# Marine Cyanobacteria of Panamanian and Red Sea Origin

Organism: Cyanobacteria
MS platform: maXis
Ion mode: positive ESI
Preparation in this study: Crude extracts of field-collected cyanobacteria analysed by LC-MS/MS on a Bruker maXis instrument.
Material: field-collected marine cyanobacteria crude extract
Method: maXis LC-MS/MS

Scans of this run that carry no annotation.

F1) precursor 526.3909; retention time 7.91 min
vs (over 60%): 490.367
s (25 to 60%): 492.381; 526.386
m (5 to 25%): 107.084; 117.070; 119.086; 121.102; 131.087; 145.104; 170.154; 196.132; 483.184; 491.370; 508.373

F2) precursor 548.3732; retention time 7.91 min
vs (over 60%): 548.372
s (25 to 60%): 462.295; 529.369
m (5 to 25%): 150.128; 186.084; 247.205; 318.160; 331.227; 403.231; 463.293; 464.309; 465.318; 530.370; 546.397

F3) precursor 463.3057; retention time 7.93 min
vs (over 60%): 463.304
s (25 to 60%): 219.095
m (5 to 25%): 134.096; 143.027; 179.003; 181.000; 206.997; 208.996; 220.097; 242.974; 244.969
w (up to 5%): 145.028; 180.004; 461.062

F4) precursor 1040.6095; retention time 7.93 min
vs (over 60%): 1040.604
w (up to 5%): 528.797; 529.291; 529.794; 536.919; 548.365; 549.260; 583.189; 1019.630

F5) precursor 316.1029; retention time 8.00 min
vs (over 60%): 316.100
m (5 to 25%): 133.103; 147.121; 156.140

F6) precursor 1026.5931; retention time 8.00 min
vs (over 60%): 1026.589
w (up to 5%): 180.098; 311.191; 522.305; 529.292; 571.341; 572.348; 586.252; 744.837; 963.500; 1007.595; 1008.607; 1022.661; 1024.420

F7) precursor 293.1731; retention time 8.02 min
vs (over 60%): 293.172
s (25 to 60%): 156.137
m (5 to 25%): 99.045; 157.139; 201.162
w (up to 5%): 103.059; 149.024; 161.131; 163.101; 177.087; 202.165; 255.173; 291.165; 291.199

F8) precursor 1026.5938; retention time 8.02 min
vs (over 60%): 1026.588
w (up to 5%): 196.029; 494.221; 529.373; 1005.592

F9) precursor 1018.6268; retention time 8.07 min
vs (over 60%): 283.202; 472.280; 1018.622
s (25 to 60%): 311.197; 473.282; 585.363
m (5 to 25%): 180.102; 214.140; 244.134; 284.204; 293.187; 359.194; 444.282; 586.364

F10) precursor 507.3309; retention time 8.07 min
vs (over 60%): 507.328
m (5 to 25%): 117.063; 133.095; 134.096; 220.171; 274.179; 293.182; 311.192; 361.250; 380.745; 381.006; 406.267; 429.265; 451.217

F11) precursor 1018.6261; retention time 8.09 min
vs (over 60%): 472.280
s (25 to 60%): 283.201; 585.364; 1018.620
m (5 to 25%): 180.102; 181.103; 244.133; 284.204; 293.183; 311.196; 359.194; 444.287; 473.285; 586.367

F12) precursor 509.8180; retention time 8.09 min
vs (over 60%): 507.326
s (25 to 60%): 509.815
m (5 to 25%): 134.096; 169.098; 187.106; 197.133; 293.185; 341.838; 380.747; 381.248; 406.270; 429.269; 434.259; 472.280

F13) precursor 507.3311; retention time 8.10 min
vs (over 60%): 507.329
m (5 to 25%): 134.099; 159.114; 187.108; 220.170; 283.201; 287.701; 337.206; 362.256; 380.747; 434.263; 435.266; 472.277; 473.296

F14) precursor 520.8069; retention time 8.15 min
vs (over 60%): 520.801
m (5 to 25%): 133.100; 172.111; 321.179; 321.660; 341.691; 388.233; 464.768; 466.287; 506.804; 507.497; 509.310; 509.804; 510.321

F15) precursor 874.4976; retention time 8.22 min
vs (over 60%): 874.493
m (5 to 25%): 448.241; 853.514
w (up to 5%): 182.056; 487.288; 504.103; 510.351; 554.245; 661.363; 752.384; 753.383; 755.433; 756.425; 812.498

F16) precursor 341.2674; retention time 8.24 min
vs (over 60%): 341.267
m (5 to 25%): 137.025; 150.037; 152.058; 158.120; 159.006; 193.081; 207.096; 229.151; 237.043; 283.182; 283.263; 293.207; 296.163

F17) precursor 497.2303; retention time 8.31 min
vs (over 60%): 497.229
s (25 to 60%): 156.137; 298.090
m (5 to 25%): 114.089; 127.074; 128.145; 185.130; 228.156; 238.034; 256.042; 280.077; 282.075; 335.189; 446.241

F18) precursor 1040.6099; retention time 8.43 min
vs (over 60%): 1040.600
w (up to 5%): 357.195; 444.726; 472.290; 730.472; 753.858; 1019.633

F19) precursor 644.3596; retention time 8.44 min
vs (over 60%): 335.219
s (25 to 60%): 642.391; 644.355
m (5 to 25%): 139.117; 183.122; 315.166; 323.143; 336.223; 339.198; 348.072; 361.223; 410.267; 641.322; 641.885

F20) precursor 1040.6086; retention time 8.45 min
vs (over 60%): 1040.602
m (5 to 25%): 637.417; 714.519
w (up to 5%): 133.085; 174.071; 313.276; 450.251; 793.350; 1038.600

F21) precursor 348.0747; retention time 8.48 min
vs (over 60%): 348.073
m (5 to 25%): 107.083; 150.041; 152.032; 160.117; 165.039; 210.094; 234.115; 243.072; 345.241; 346.079; 346.245
w (up to 5%): 119.088; 133.105

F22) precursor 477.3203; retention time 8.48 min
vs (over 60%): 477.318
s (25 to 60%): 347.221
m (5 to 25%): 95.050; 111.081; 147.114; 156.091; 168.072; 189.165; 190.132; 221.116; 242.122; 315.196; 348.222; 353.235

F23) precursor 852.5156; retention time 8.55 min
vs (over 60%): 276.158; 345.216; 486.295; 852.509
s (25 to 60%): 194.120; 346.219; 373.210
m (5 to 25%): 134.096; 135.099; 212.128; 277.159; 293.189; 487.300; 849.502

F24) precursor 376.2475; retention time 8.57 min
vs (over 60%): 376.246
s (25 to 60%): 374.245
m (5 to 25%): 95.880; 149.094; 177.123; 178.120; 240.108; 279.156; 283.259; 314.979; 316.711; 319.228; 348.730
w (up to 5%): 195.118

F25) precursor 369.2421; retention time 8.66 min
vs (over 60%): 369.241
s (25 to 60%): 367.225
m (5 to 25%): 108.086; 142.998; 161.098; 177.126; 185.011; 241.126; 277.175; 281.167; 289.197; 324.327; 340.186

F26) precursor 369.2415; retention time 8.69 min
vs (over 60%): 369.240
s (25 to 60%): 367.227
m (5 to 25%): 194.124; 277.184
w (up to 5%): 105.070; 121.101; 131.089; 133.107; 138.064; 184.119; 251.177; 328.138; 329.241

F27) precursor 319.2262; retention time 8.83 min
vs (over 60%): 319.224
m (5 to 25%): 317.206
w (up to 5%): 147.052; 161.098; 237.055; 275.208; 292.763

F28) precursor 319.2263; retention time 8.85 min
vs (over 60%): 319.224
w (up to 5%): 211.111; 317.205

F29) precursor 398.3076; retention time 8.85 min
vs (over 60%): 398.307
m (5 to 25%): 117.071; 123.117; 131.084; 145.101; 146.104; 149.098; 171.114; 302.206; 305.222; 341.173; 395.363; 396.265; 396.362

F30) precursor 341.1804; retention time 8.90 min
vs (over 60%): 339.224; 341.177
s (25 to 60%): 147.117; 283.166
m (5 to 25%): 95.087; 115.975; 155.101; 163.114; 167.098; 168.104; 177.165; 233.233; 285.112; 339.292

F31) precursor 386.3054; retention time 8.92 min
vs (over 60%): 386.301
m (5 to 25%): 112.110; 113.095; 117.070; 119.081; 125.131; 139.072; 172.116; 220.923; 273.038; 277.178; 282.196; 303.177; 384.280

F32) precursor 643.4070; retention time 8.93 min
vs (over 60%): 341.179
s (25 to 60%): 342.184
m (5 to 25%): 285.174; 304.147; 321.239; 343.222; 347.196; 350.199; 359.190; 408.238; 443.238; 448.926; 463.247; 469.664

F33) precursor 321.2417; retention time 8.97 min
vs (over 60%): 321.240
s (25 to 60%): 319.223
m (5 to 25%): 91.054; 275.197
w (up to 5%): 105.072; 123.079; 131.090; 147.088; 171.097; 218.147; 301.025; 315.184

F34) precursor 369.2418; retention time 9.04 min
vs (over 60%): 309.218
s (25 to 60%): 367.228
m (5 to 25%): 145.099; 147.115; 173.141; 175.151; 199.144; 227.180; 269.226; 285.136; 287.130; 303.147; 310.223; 369.242

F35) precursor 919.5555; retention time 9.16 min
vs (over 60%): 919.546
s (25 to 60%): 727.462
m (5 to 25%): 368.123; 459.155; 565.959; 569.362; 709.427; 723.941; 789.427; 789.989; 807.429; 808.419; 915.509; 917.469

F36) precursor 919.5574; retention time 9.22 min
vs (over 60%): 919.545
m (5 to 25%): 208.162; 316.997; 451.246; 508.264; 516.277; 535.210; 565.953; 677.971; 727.465; 789.983; 898.574; 916.504; 917.470

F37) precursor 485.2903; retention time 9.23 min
vs (over 60%): 485.288
m (5 to 25%): 483.299
w (up to 5%): 105.071; 172.117; 172.910; 183.064; 200.141; 318.224; 355.226; 410.201; 448.403; 476.369; 483.332; 483.362

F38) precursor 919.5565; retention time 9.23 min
vs (over 60%): 919.546
s (25 to 60%): 789.990
m (5 to 25%): 357.193; 493.373; 575.305; 677.967; 727.450; 728.459; 729.466; 790.999; 898.581; 899.561; 900.554; 915.599

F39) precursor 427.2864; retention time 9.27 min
vs (over 60%): 427.284
m (5 to 25%): 139.105; 174.128; 196.137; 227.179; 244.164; 252.188; 343.002; 344.298; 346.242; 366.279; 424.281; 425.270; 425.432

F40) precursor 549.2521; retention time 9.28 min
vs (over 60%): 311.188; 549.247
s (25 to 60%): 329.197; 476.217
m (5 to 25%): 293.178; 294.180; 299.193; 312.193; 387.266; 420.225; 447.231; 477.226; 493.253; 521.252

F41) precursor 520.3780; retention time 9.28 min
vs (over 60%): 520.373
m (5 to 25%): 199.140; 230.088; 390.292; 448.319; 449.250; 450.312; 518.240; 518.355; 518.413
w (up to 5%): 449.325; 517.400

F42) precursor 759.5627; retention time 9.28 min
vs (over 60%): 759.554
m (5 to 25%): 313.276; 369.237; 378.333; 428.286; 429.260; 647.310; 689.838; 756.430; 757.423; 757.481
w (up to 5%): 371.257; 700.422; 757.308

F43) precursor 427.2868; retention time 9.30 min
vs (over 60%): 427.284
m (5 to 25%): 344.292; 366.274
w (up to 5%): 105.067; 136.112; 159.119; 171.113; 345.244; 345.292; 367.277; 387.234; 391.275; 410.741; 420.296

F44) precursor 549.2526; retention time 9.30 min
vs (over 60%): 549.249
s (25 to 60%): 311.188; 476.219
m (5 to 25%): 293.181; 299.195; 312.189; 329.198; 420.233; 421.233; 448.220; 477.224; 493.259; 521.251; 547.401

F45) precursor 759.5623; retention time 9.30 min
vs (over 60%): 759.555
m (5 to 25%): 184.067; 213.086; 223.163; 298.096; 339.241; 369.238; 426.293; 427.237; 462.348; 483.273; 499.243; 542.165; 756.525

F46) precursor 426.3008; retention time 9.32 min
vs (over 60%): 426.297
m (5 to 25%): 344.296; 345.299
w (up to 5%): 139.098; 145.099; 165.057; 167.110; 179.127; 236.113; 345.239; 352.317; 366.279; 423.269; 424.281

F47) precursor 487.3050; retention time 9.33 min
vs (over 60%): 487.303
m (5 to 25%): 116.054; 118.130; 135.118; 149.025; 159.117; 318.249; 348.660; 427.282; 428.289; 452.227; 473.436; 484.384; 485.370

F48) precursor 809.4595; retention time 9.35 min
vs (over 60%): 809.453
m (5 to 25%): 125.001; 169.027; 183.112; 247.200; 301.105; 353.264; 384.227; 426.294; 457.121; 457.240; 479.320; 698.405; 807.571

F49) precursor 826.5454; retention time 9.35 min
vs (over 60%): 426.298
s (25 to 60%): 427.301
m (5 to 25%): 169.025; 257.081; 344.300; 355.238; 366.277; 498.308; 639.398; 719.383; 809.517; 810.525; 811.518; 826.548

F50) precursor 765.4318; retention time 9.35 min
vs (over 60%): 765.426
m (5 to 25%): 98.983; 125.001; 169.028; 214.051; 216.119; 247.206; 394.315; 426.297; 435.323; 527.222; 563.082; 761.456; 763.466

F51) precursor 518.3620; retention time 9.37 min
vs (over 60%): 518.358
s (25 to 60%): 446.303
m (5 to 25%): 164.079; 334.164; 447.301; 448.313; 449.325
w (up to 5%): 109.026; 196.124; 209.062; 313.287; 319.175; 397.231; 493.258

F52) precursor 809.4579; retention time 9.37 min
vs (over 60%): 809.453
m (5 to 25%): 124.999; 169.027; 409.195; 426.298; 427.292; 480.235
w (up to 5%): 143.905; 318.011; 320.142; 327.231; 353.260; 480.314; 535.389

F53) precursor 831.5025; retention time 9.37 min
vs (over 60%): 426.297; 831.496
s (25 to 60%): 427.299
m (5 to 25%): 204.091; 366.276; 428.304; 520.379; 577.363; 578.362; 614.307; 639.405; 640.410; 719.380; 720.378

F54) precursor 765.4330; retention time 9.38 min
vs (over 60%): 765.431
m (5 to 25%): 121.060; 123.079; 125.000; 163.151; 169.025; 247.202; 291.231; 325.119; 353.264; 535.363; 654.366; 761.415; 762.480

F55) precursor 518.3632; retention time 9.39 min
vs (over 60%): 518.359
m (5 to 25%): 159.116; 351.209; 366.252; 378.738; 432.279; 446.302; 447.309; 448.314; 516.361
w (up to 5%): 450.336; 515.254

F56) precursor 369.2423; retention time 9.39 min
vs (over 60%): 369.240
m (5 to 25%): 329.241; 367.167
w (up to 5%): 106.087; 116.067; 139.128; 166.989; 276.142; 313.135; 367.291

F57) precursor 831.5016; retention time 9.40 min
vs (over 60%): 426.295; 831.497
s (25 to 60%): 427.300; 639.409
m (5 to 25%): 147.098; 308.189; 411.661; 429.256; 489.317; 640.409; 701.368; 719.373; 763.867; 828.442

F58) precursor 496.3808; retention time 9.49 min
vs (over 60%): 478.368
s (25 to 60%): 479.368
m (5 to 25%): 95.087; 116.062; 117.069; 123.120; 131.086; 139.112; 149.134; 156.139; 424.320; 425.326; 480.375; 496.377

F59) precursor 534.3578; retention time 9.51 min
vs (over 60%): 534.356
w (up to 5%): 327.195; 403.183; 459.079; 460.310; 461.507; 531.372; 532.297; 532.362; 532.481

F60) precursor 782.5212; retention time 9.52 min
vs (over 60%): 169.025; 595.380; 675.346; 765.493; 766.496
s (25 to 60%): 147.085; 247.204; 291.232; 299.193; 301.106; 427.253; 431.340; 779.541; 782.513

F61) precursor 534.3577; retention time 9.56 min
vs (over 60%): 534.356
w (up to 5%): 143.071; 215.176; 254.192; 366.233; 448.312; 461.318; 531.248; 532.255; 532.379

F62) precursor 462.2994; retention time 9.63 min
vs (over 60%): 462.298
m (5 to 25%): 143.027; 176.116; 179.005; 194.121; 334.175; 380.295; 402.263; 407.793; 418.261; 423.150; 423.252; 459.416; 460.308

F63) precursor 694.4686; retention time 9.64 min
vs (over 60%): 507.327; 587.292; 677.439
s (25 to 60%): 121.064; 678.443
m (5 to 25%): 124.999; 133.098; 247.200; 394.197; 445.287; 565.315; 569.283; 679.446; 692.463

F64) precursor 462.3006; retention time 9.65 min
vs (over 60%): 462.298
m (5 to 25%): 136.114; 179.122; 380.295
w (up to 5%): 139.097; 152.104; 180.989; 181.007; 193.138; 219.093; 306.829; 381.297; 382.311; 460.405

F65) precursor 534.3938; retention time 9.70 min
vs (over 60%): 532.377; 534.391
s (25 to 60%): 448.319
m (5 to 25%): 446.301; 447.303; 449.322; 480.079; 532.291; 532.463
w (up to 5%): 148.112; 210.115; 253.109; 401.280; 447.705

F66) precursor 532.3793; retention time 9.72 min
vs (over 60%): 532.375
s (25 to 60%): 446.303
m (5 to 25%): 447.304; 448.318
w (up to 5%): 221.077; 321.190; 322.103; 402.229; 444.680; 449.318; 463.286; 484.252; 515.929; 530.639

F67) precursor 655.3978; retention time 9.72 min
vs (over 60%): 655.392
s (25 to 60%): 463.302; 543.269
m (5 to 25%): 267.123; 323.185; 401.264; 433.187; 464.304; 471.240; 489.248; 525.261; 527.299; 544.274; 545.308

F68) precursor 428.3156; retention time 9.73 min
vs (over 60%): 428.313
s (25 to 60%): 346.311
m (5 to 25%): 368.288; 370.248
w (up to 5%): 133.103; 175.116; 232.123; 347.310; 411.360; 425.286; 426.284

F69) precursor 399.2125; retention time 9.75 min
vs (over 60%): 399.211
m (5 to 25%): 153.057; 171.065; 172.071; 227.132
w (up to 5%): 125.059; 128.141; 156.135; 181.091; 299.171; 364.361; 380.348; 396.426; 397.427

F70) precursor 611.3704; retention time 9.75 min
vs (over 60%): 609.270; 611.365
s (25 to 60%): 419.276; 499.242
m (5 to 25%): 293.134; 419.326; 420.282; 500.247; 531.236; 532.244; 550.256; 551.291; 560.230; 591.250

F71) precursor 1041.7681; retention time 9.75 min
vs (over 60%): 532.376
s (25 to 60%): 533.378; 534.388
m (5 to 25%): 446.302; 535.391
w (up to 5%): 447.308; 448.319; 531.265; 531.682

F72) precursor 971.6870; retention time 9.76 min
vs (over 60%): 532.375
s (25 to 60%): 533.380; 534.390
m (5 to 25%): 446.304; 462.297; 535.388
w (up to 5%): 447.304; 448.313; 448.325; 449.320; 463.304; 464.302; 532.448; 536.393

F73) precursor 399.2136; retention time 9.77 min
vs (over 60%): 399.212
m (5 to 25%): 153.056; 171.067
w (up to 5%): 125.058; 135.044; 142.997; 143.086; 155.061; 157.096; 192.114; 227.127; 243.070; 396.420; 397.270

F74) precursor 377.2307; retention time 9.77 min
vs (over 60%): 156.139
m (5 to 25%): 157.143; 375.252; 377.229
w (up to 5%): 374.251

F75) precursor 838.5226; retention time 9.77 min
vs (over 60%): 399.210
s (25 to 60%): 462.297
m (5 to 25%): 400.213; 401.208; 402.210; 463.299
w (up to 5%): 156.133; 220.114; 243.070; 380.296; 428.321; 429.312; 430.307

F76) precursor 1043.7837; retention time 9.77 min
vs (over 60%): 532.374; 534.389
s (25 to 60%): 533.379
m (5 to 25%): 446.302; 448.321; 535.395
w (up to 5%): 187.108; 447.300; 449.323; 462.304; 536.394; 537.378; 623.259

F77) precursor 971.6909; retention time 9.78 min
vs (over 60%): 532.373; 534.390
s (25 to 60%): 533.378; 535.394
m (5 to 25%): 446.303; 447.307; 448.317; 462.295
w (up to 5%): 402.271; 463.296; 536.400

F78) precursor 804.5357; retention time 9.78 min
vs (over 60%): 399.211
s (25 to 60%): 400.215; 401.208
m (5 to 25%): 184.072; 265.191; 374.208; 428.310; 430.320; 431.184; 432.187; 462.298; 802.581
w (up to 5%): 300.148; 402.215

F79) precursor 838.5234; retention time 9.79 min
vs (over 60%): 399.211
s (25 to 60%): 400.214; 462.297
m (5 to 25%): 401.209; 463.299
w (up to 5%): 402.209; 402.278; 464.305

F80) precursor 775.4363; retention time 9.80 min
vs (over 60%): 399.211
s (25 to 60%): 400.214
m (5 to 25%): 401.211
w (up to 5%): 300.137; 345.703; 402.210; 428.314; 429.318; 462.299; 775.427

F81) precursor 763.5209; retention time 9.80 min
vs (over 60%): 763.516
s (25 to 60%): 399.212
m (5 to 25%): 172.120; 184.073; 253.042; 284.266; 297.277; 335.222; 400.211; 428.319; 484.376; 535.288; 760.561
w (up to 5%): 467.370

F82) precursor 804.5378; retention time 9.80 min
vs (over 60%): 399.211
m (5 to 25%): 243.070; 400.217; 401.209; 428.313; 429.307; 431.185; 432.188; 462.289; 802.451; 802.605
w (up to 5%): 399.165; 403.282; 427.247

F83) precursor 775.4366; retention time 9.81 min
vs (over 60%): 399.210
m (5 to 25%): 400.213; 401.210
w (up to 5%): 428.313; 429.313

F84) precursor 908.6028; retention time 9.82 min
vs (over 60%): 532.375
s (25 to 60%): 533.378
m (5 to 25%): 399.211; 400.214; 446.299; 534.386
w (up to 5%): 401.208; 447.305; 462.300; 535.383; 536.371

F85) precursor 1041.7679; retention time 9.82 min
vs (over 60%): 532.377
s (25 to 60%): 533.377
m (5 to 25%): 534.384
w (up to 5%): 446.299; 447.302; 533.228; 535.388

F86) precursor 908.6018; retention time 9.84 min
vs (over 60%): 532.375
s (25 to 60%): 533.378
m (5 to 25%): 399.210; 446.302; 534.380
w (up to 5%): 400.212; 447.306

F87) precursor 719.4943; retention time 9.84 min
vs (over 60%): 719.490
s (25 to 60%): 399.212
m (5 to 25%): 184.069; 311.146; 400.214; 401.213; 489.260; 547.466; 559.393; 577.506; 656.257; 715.527; 717.463
w (up to 5%): 193.149

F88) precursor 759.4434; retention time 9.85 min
vs (over 60%): 399.210
m (5 to 25%): 172.113; 400.209; 401.208; 757.447
w (up to 5%): 153.069; 156.140; 157.148; 243.071; 355.132; 383.217; 548.463; 565.359; 747.379

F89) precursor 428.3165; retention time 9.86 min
vs (over 60%): 428.313
s (25 to 60%): 346.310
m (5 to 25%): 117.070; 347.314; 368.292
w (up to 5%): 105.069; 115.053; 118.073; 126.090; 129.066; 183.122; 348.309; 369.295; 426.296

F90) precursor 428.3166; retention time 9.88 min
vs (over 60%): 428.314
s (25 to 60%): 346.311
m (5 to 25%): 117.067; 347.311; 368.292
w (up to 5%): 71.882; 131.082; 135.115; 140.105; 311.241; 348.319; 369.300; 370.311; 386.302

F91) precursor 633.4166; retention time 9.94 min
vs (over 60%): 631.438
m (5 to 25%): 135.083; 147.083; 162.060; 165.088; 322.166; 389.264; 395.148; 448.896; 521.215; 521.290; 559.261; 625.402; 633.409
